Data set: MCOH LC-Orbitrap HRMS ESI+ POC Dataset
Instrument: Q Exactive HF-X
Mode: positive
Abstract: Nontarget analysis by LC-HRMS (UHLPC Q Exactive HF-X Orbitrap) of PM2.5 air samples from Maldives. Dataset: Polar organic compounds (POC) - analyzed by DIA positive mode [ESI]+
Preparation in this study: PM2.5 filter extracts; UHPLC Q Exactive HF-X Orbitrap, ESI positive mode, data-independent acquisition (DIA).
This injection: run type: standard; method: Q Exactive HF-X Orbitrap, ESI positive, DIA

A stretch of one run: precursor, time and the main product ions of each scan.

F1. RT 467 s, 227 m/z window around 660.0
55.055 15
70.065 4
83.093 15
89.066 4
100.079 9
100.116 100
101.118 7
111.044 15
112.076 4
128.071 13
140.071 6
182.154 51
183.158 6
209.165 14
210.149 34
211.153 4
387.249 5
552.449 7
598.418 5
599.402 12
600.405 4
621.384 6

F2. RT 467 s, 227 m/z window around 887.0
70.065 13
89.066 9
96.925 10
100.116 27
112.896 17
128.071 14
164.921 13
164.930 8
169.097 8
182.154 21
209.165 20
210.149 88
211.153 11
387.250 10
409.232 14
719.506 11
825.571 77
826.575 39
827.578 13
847.553 100
848.557 48
849.559 15

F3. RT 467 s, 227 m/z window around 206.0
51.023 4
53.039 4
55.055 17
59.061 10
65.039 6
67.054 3
77.041 3
79.059 4
83.093 8
89.045 4
91.060 9
93.074 3
95.054 7
100.116 100
101.118 7
111.044 3
115.054 5

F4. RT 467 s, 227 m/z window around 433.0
55.055 85
59.061 32
83.057 17
83.093 9
100.079 6
100.116 32
111.044 12
182.154 7
210.149 100
211.153 13
227.176 24
228.160 36
242.175 31
259.202 6
337.212 38
338.216 8
343.307 7
355.223 12
369.239 25
387.249 12
409.231 44
410.234 10

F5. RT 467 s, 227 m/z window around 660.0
55.055 15
70.065 4
83.093 16
89.066 4
100.079 8
100.116 100
101.118 7
111.044 14
112.076 4
128.071 13
140.071 6
182.154 49
183.158 6
209.165 14
210.149 32
211.153 4
387.249 4
552.449 6
598.418 5
599.401 11
600.404 4
621.384 6

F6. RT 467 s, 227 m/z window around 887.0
70.065 13
89.066 8
96.925 8
100.116 24
111.044 10
112.896 14
128.071 13
164.921 11
182.154 21
209.165 17
210.149 85
211.153 12
228.160 10
387.249 8
409.231 10
719.505 11
825.571 84
826.574 38
827.574 12
847.553 100
848.556 52
849.560 12

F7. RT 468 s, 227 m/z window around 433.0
55.055 87
59.061 31
83.057 16
83.093 11
100.079 5
100.116 33
111.044 11
182.154 7
210.149 100
211.153 13
227.176 23
228.160 38
242.175 30
245.186 5
337.212 39
338.216 8
343.307 8
355.223 11
369.239 25
387.249 10
409.231 44
410.234 9

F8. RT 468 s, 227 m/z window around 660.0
55.055 13
83.093 16
100.079 8
100.116 100
101.118 7
111.044 14
112.076 4
128.071 13
139.087 4
140.071 6
182.154 49
183.158 6
209.165 14
210.149 33
211.153 4
227.176 4
387.249 4
552.449 6
598.418 4
599.402 11
600.405 4
621.384 6

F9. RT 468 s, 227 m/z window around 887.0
70.065 16
89.066 9
100.116 31
111.044 11
112.896 19
128.071 14
164.921 11
164.930 10
182.154 27
209.165 22
210.149 99
211.153 12
228.160 12
387.249 10
409.232 9
719.506 13
825.571 85
826.575 39
827.577 13
847.553 100
848.556 52
849.557 16

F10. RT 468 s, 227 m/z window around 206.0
51.023 5
53.039 4
55.055 18
59.061 10
65.039 6
67.054 4
77.041 4
79.059 4
83.093 7
89.045 4
91.060 9
93.074 3
95.054 7
100.116 100
101.118 7
115.054 5
134.060 3
146.060 3

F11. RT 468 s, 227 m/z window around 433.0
55.055 93
59.061 35
83.057 18
83.093 11
100.079 6
100.116 36
111.044 12
133.086 6
182.154 7
210.149 100
211.153 11
227.176 23
228.160 34
242.175 29
337.212 32
338.216 7
343.307 8
355.223 11
369.239 23
387.249 10
409.231 43
410.234 9

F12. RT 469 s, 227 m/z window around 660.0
55.055 15
83.093 15
89.066 4
100.079 8
100.116 100
101.118 6
111.044 14
112.076 4
128.071 13
139.087 4
140.071 6
182.154 49
183.158 6
209.165 14
210.149 33
211.153 4
227.176 4
552.449 6
598.418 4
599.402 11
600.405 4
621.384 6
